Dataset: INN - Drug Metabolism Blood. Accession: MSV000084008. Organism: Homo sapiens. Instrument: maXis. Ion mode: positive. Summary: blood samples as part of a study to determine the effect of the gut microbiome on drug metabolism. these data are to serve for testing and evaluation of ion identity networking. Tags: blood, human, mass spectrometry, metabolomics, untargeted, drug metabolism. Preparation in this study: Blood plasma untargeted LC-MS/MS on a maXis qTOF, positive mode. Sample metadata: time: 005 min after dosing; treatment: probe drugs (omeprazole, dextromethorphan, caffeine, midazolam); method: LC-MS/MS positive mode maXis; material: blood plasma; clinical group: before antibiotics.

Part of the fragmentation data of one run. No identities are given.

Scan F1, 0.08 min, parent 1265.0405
SHORT (below 5%)	404.866	557.144	858.116	1032.739	1110.190
MEDIUM (5-25%)	644.978	645.029	645.068	841.728	888.667	1173.145	1261.245
TALL (above 25% of base peak)	644.009

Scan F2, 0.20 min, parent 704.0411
SHORT (below 5%)	282.900	334.913	636.756
MEDIUM (5-25%)	220.934	288.914	344.876	418.874	434.863	452.084	510.854	532.879	572.830	588.805	593.741	606.838	645.014	673.765
TALL (above 25% of base peak)	644.012

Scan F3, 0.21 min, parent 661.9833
MEDIUM (5-25%)	206.890	208.888	224.864	232.893	278.886	284.832	382.770	396.811	400.833	403.006	404.838	410.853	460.958	462.784	661.978
TALL (above 25% of base peak)	216.921	226.949	659.988

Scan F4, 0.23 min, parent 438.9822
SHORT (below 5%)	82.944	198.859	254.958	274.844	318.796
MEDIUM (5-25%)	80.947	140.900	149.998	196.857	206.890	254.823	256.821	258.820	382.015	397.011	404.011
TALL (above 25% of base peak)	381.023	403.007

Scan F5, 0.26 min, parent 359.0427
SHORT (below 5%)	80.948	132.005	134.019	139.178	160.036	177.959	189.062	191.034	199.992	200.991	204.026	255.028	287.059	341.024
MEDIUM (5-25%)	269.047	301.035	315.054
TALL (above 25% of base peak)	359.043

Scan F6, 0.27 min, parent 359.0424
SHORT (below 5%)	134.018	180.008	189.060	197.977	199.990	202.956	204.020	226.008	228.017	257.048	258.981	284.039	287.062	302.038
MEDIUM (5-25%)	269.045	301.033	315.051
TALL (above 25% of base peak)	359.045

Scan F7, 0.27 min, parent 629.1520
SHORT (below 5%)	339.062
MEDIUM (5-25%)	315.078	338.065	629.155
TALL (above 25% of base peak)	337.061

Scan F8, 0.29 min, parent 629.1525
SHORT (below 5%)	204.022	339.060	403.009
MEDIUM (5-25%)	315.079	338.064	629.156
TALL (above 25% of base peak)	337.061

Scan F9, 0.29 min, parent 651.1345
SHORT (below 5%)	199.991	269.047	438.982
MEDIUM (5-25%)	203.051	316.086	360.043	403.005	651.132
TALL (above 25% of base peak)	315.078	359.042

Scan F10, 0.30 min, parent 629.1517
SHORT (below 5%)	203.050	403.006
MEDIUM (5-25%)	315.078	338.063	629.149
TALL (above 25% of base peak)	337.060

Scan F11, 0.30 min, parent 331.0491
SHORT (below 5%)	151.048	162.045	174.044	183.038	203.075	224.041	229.009
MEDIUM (5-25%)	80.947	142.987	199.073	203.054	217.048	217.091	243.068	261.072	287.053	305.065
TALL (above 25% of base peak)	331.052

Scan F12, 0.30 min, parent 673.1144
MEDIUM (5-25%)	203.053	203.075	279.057	316.082	359.039	375.010	381.023	382.020	403.005	404.001	454.950	460.901	460.965	490.660	494.967
TALL (above 25% of base peak)	315.078	337.061	673.119

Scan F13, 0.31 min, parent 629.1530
SHORT (below 5%)	316.084	339.066
MEDIUM (5-25%)	315.079	338.064	629.151
TALL (above 25% of base peak)	337.060

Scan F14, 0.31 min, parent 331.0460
MEDIUM (5-25%)	82.945	126.023	151.047	165.003	182.007	213.051	223.045	241.049	261.078	285.114
TALL (above 25% of base peak)	150.976	201.000	225.056	243.061	269.041	287.050	288.057	305.054

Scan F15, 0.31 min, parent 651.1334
SHORT (below 5%)	269.050	317.083	353.019	358.997	361.031	375.017	381.016	438.997	461.947	560.961	576.915
MEDIUM (5-25%)	316.078	337.060	360.040	403.001	651.135
TALL (above 25% of base peak)	315.079	359.042

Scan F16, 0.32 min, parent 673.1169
SHORT (below 5%)	191.073	255.033	289.001	293.101	377.022	402.846	402.998	418.988	582.009
MEDIUM (5-25%)	272.080	280.058	382.024	602.008	628.863
TALL (above 25% of base peak)	315.075	337.059	381.029	673.114

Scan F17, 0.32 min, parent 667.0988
MEDIUM (5-25%)	182.886	209.127	317.060	331.067	359.033	377.007	381.022	419.973	484.988	499.123	540.002	557.043	570.136	623.021
TALL (above 25% of base peak)	315.078	375.012	622.029	667.102

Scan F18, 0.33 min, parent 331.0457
TALL (above 25% of base peak)	98.976	121.993	124.987	162.049	175.048	199.074	203.049	204.062	217.071	220.987	266.077	271.022	274.948	278.071	287.052	297.010	304.899	305.064

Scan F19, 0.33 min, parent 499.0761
MEDIUM (5-25%)	107.091	160.023	234.982	269.049	280.966	287.057	288.975	305.069	315.077	332.060	338.070	338.993	349.052	353.026	381.018	389.978	408.981
TALL (above 25% of base peak)	331.041

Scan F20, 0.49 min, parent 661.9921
MEDIUM (5-25%)	206.890	227.917	245.932	270.875	315.076	341.021	375.020	381.028	382.046	502.022	507.827	523.030	550.825	558.711	621.732	622.016	622.051
TALL (above 25% of base peak)	659.988

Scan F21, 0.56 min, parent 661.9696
SHORT (below 5%)	83.020	152.135	205.053	221.029	279.103	351.031	492.980	511.024	520.924	623.050	624.033	638.473	659.040	659.859
MEDIUM (5-25%)	203.056	622.034	661.979
TALL (above 25% of base peak)	659.987

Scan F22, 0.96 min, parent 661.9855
SHORT (below 5%)	234.872	354.897	418.870	537.457	542.799	562.389	572.697	584.754	591.747	596.880	602.768	630.942	659.523
MEDIUM (5-25%)	362.682	362.955	622.030	661.983
TALL (above 25% of base peak)	659.982

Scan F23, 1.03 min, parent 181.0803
TALL (above 25% of base peak)	89.937	97.967	138.064	141.957	144.991	151.075	159.966	163.061	167.066

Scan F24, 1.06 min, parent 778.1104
SHORT (below 5%)	158.153	309.918	594.738	599.054	630.697	646.902	734.816
MEDIUM (5-25%)	157.054	158.083	159.088	436.875	539.977	584.861	644.008	654.786	659.694	674.756
TALL (above 25% of base peak)	157.083

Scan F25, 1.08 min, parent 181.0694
MEDIUM (5-25%)	141.961	159.969	162.021
TALL (above 25% of base peak)	181.071

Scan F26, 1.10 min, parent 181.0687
MEDIUM (5-25%)	115.032	138.067	141.955	159.968	160.066	163.059
TALL (above 25% of base peak)	181.070

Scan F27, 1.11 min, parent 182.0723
TALL (above 25% of base peak)	97.970	115.038	115.978	138.044	141.953	142.959	152.949	159.970	182.071

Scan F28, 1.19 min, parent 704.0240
SHORT (below 5%)	80.950	424.880	584.829	602.998	646.031	685.955
MEDIUM (5-25%)	645.014
TALL (above 25% of base peak)	644.014

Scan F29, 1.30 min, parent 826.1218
MEDIUM (5-25%)	80.946	83.023	176.066	206.014	207.111	239.047	249.064	332.964	352.869	361.948	552.801	584.745	623.032	624.021	733.620
TALL (above 25% of base peak)	188.071	205.095	622.024

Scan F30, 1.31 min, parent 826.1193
SHORT (below 5%)	159.090	189.071	203.050	206.102	207.064	229.000	249.063	408.901	488.991	581.796	694.916	695.325	732.001
MEDIUM (5-25%)	188.076	205.098	623.048	624.042
TALL (above 25% of base peak)	622.031

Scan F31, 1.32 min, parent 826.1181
SHORT (below 5%)	189.073	208.128	227.072	249.059	249.995	540.004	597.984	676.028	705.998	725.816	742.504
MEDIUM (5-25%)	188.069	205.096	206.093	623.023	624.005	644.019
TALL (above 25% of base peak)	622.032

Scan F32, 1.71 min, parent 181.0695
SHORT (below 5%)	89.934
MEDIUM (5-25%)	97.968	124.050	141.957	159.962	177.979
TALL (above 25% of base peak)	181.072

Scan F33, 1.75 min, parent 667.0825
MEDIUM (5-25%)	175.029	204.971	216.921	354.892	452.992	467.063	477.988	479.953	484.806	557.903	558.673	562.756	568.937	570.780
TALL (above 25% of base peak)	622.029	623.031

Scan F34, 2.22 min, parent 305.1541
MEDIUM (5-25%)	165.091	174.108	200.103	238.924	247.977	248.953	262.918	280.883	286.161	301.137	303.202
TALL (above 25% of base peak)	305.159

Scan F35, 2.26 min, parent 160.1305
MEDIUM (5-25%)	98.985	115.130	128.952
TALL (above 25% of base peak)	114.129

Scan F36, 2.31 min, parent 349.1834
SHORT (below 5%)	262.991	299.009
MEDIUM (5-25%)	147.981	210.902	226.969	251.994	268.010	280.990	281.982	286.013	288.013	304.018
TALL (above 25% of base peak)	349.182

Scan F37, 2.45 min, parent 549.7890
SHORT (below 5%)	138.065	253.168	270.112	280.091	297.144	307.120	357.141	435.172	471.275	541.302
MEDIUM (5-25%)	110.069	159.094	170.056	175.119	296.148	316.131	324.142
TALL (above 25% of base peak)	549.788

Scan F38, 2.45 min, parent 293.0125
MEDIUM (5-25%)	114.056	160.044	208.026	251.978
TALL (above 25% of base peak)	293.010

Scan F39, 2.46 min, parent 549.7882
SHORT (below 5%)	111.073	132.083	156.110	159.091	160.092	175.115	278.148	288.198	297.154	324.128	442.185	473.724	516.743	540.813
MEDIUM (5-25%)	110.071	296.146	324.158
TALL (above 25% of base peak)	549.791

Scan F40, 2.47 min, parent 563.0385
SHORT (below 5%)	271.030	292.849	464.684	477.947	487.030	546.075	561.295
MEDIUM (5-25%)	294.020	295.117	295.188	315.003	323.945	362.874	422.001	426.776	495.051	560.777
TALL (above 25% of base peak)	293.011

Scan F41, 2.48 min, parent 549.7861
MEDIUM (5-25%)	110.071	156.111	169.070	170.063	177.124	195.089	234.866	337.106	401.275	435.164	464.924	488.322	488.856	508.173	527.308	541.259
TALL (above 25% of base peak)	296.142	549.788

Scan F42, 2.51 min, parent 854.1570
MEDIUM (5-25%)	288.195	375.017	396.924	461.737	522.079	554.942	556.746	601.051	633.753	645.019	660.051	674.614	701.103	705.709	716.689	782.866	788.988
TALL (above 25% of base peak)	644.011

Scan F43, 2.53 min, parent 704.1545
SHORT (below 5%)	186.076	205.091	256.074	325.219	370.891	404.796	491.786	500.837	551.766	552.769	564.792	640.378	643.921	667.516
MEDIUM (5-25%)	274.093	412.213	645.014
TALL (above 25% of base peak)	644.012

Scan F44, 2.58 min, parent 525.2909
MEDIUM (5-25%)	80.949	202.986	240.881	265.827	370.850	405.054	409.896	420.857	465.937	471.873	507.314
TALL (above 25% of base peak)	525.286

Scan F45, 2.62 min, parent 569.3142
MEDIUM (5-25%)	141.066	220.900	254.144	287.026	294.181	326.890	384.707	405.798	410.861	432.857	440.779	486.166	491.790	496.862	513.001	538.167	542.478
TALL (above 25% of base peak)	569.315

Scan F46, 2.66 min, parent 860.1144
SHORT (below 5%)	238.920	239.161	410.848
MEDIUM (5-25%)	90.974	237.110	240.085	240.124	460.842	486.215	608.940	695.719	720.704	735.870	744.635	749.947	791.861	798.632
TALL (above 25% of base peak)	239.087

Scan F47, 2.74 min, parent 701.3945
SHORT (below 5%)	132.997	348.981	393.894	408.903	454.820	501.088	504.759	567.365	598.721	605.033	676.214	684.364
MEDIUM (5-25%)	645.013	701.395
TALL (above 25% of base peak)	644.008

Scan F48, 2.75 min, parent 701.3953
SHORT (below 5%)	83.024	132.990	144.053	272.882	379.869	483.808	533.921	544.706	544.966	545.829	546.915	563.007	599.829	606.396	643.616
MEDIUM (5-25%)	645.006	701.394
TALL (above 25% of base peak)	644.010

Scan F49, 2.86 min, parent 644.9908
TALL (above 25% of base peak)	234.843	358.887	398.048	406.956	456.808	484.189	518.704	521.935	522.936	540.003	540.961	543.968	546.799	551.994	602.018	605.881	642.495

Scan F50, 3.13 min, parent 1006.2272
SHORT (below 5%)	173.041	396.999	605.043	678.832	747.664	775.810	806.849	856.889	912.745
MEDIUM (5-25%)	208.105	304.976	645.013	753.227	811.914	838.006	862.340	907.062
TALL (above 25% of base peak)	644.011

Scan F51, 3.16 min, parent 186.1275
MEDIUM (5-25%)	75.014	77.008	89.045	115.059	125.986	143.089	146.101	163.001	181.008	181.123	186.129
TALL (above 25% of base peak)	127.092	145.103	163.112

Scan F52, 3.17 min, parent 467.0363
SHORT (below 5%)	197.017	448.015
MEDIUM (5-25%)	164.864	179.139	234.965	289.229	344.171	387.070	388.077	397.459	406.105	412.096	422.856	423.182	445.152	464.274
TALL (above 25% of base peak)	405.088	467.037

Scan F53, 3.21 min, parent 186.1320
SHORT (below 5%)	93.036	95.084	111.059	117.070	122.069	145.070	168.098
MEDIUM (5-25%)	75.025	99.063	113.026	127.095	144.993	146.937	181.009	181.121	186.133
TALL (above 25% of base peak)	145.102	163.116

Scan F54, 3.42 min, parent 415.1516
SHORT (below 5%)	399.269
MEDIUM (5-25%)	142.896	144.937	150.131	160.950	183.968	290.880	294.043	315.223	357.006	369.019	370.024	371.838	373.033	374.121	413.139	415.153
TALL (above 25% of base peak)	142.938

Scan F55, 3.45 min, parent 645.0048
TALL (above 25% of base peak)	135.011	288.945	303.228	317.097	328.163	365.001	381.318	387.035	398.788	414.310	465.863	466.375	491.758	524.948	526.933	575.046	587.038	597.054

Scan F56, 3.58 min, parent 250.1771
SHORT (below 5%)	192.119
MEDIUM (5-25%)	135.116	208.962
TALL (above 25% of base peak)	250.177

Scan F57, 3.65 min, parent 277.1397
SHORT (below 5%)	161.018
MEDIUM (5-25%)	80.948	199.116
TALL (above 25% of base peak)	277.142

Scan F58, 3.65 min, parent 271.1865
SHORT (below 5%)	134.174	195.138	254.243
MEDIUM (5-25%)	208.122	212.911	231.092	248.975	251.096	253.182
TALL (above 25% of base peak)	271.185

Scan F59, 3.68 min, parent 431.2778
SHORT (below 5%)	332.782
MEDIUM (5-25%)	286.139	290.212	306.910	311.935	328.868	388.120	397.245	411.157	429.253	429.379
TALL (above 25% of base peak)	431.275

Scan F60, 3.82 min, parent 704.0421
MEDIUM (5-25%)	86.093	251.209	282.106	412.805	441.245	537.367	573.051	582.031	582.770	612.872	617.274	641.022	645.006	654.897	677.325	678.495	679.208
TALL (above 25% of base peak)	644.008
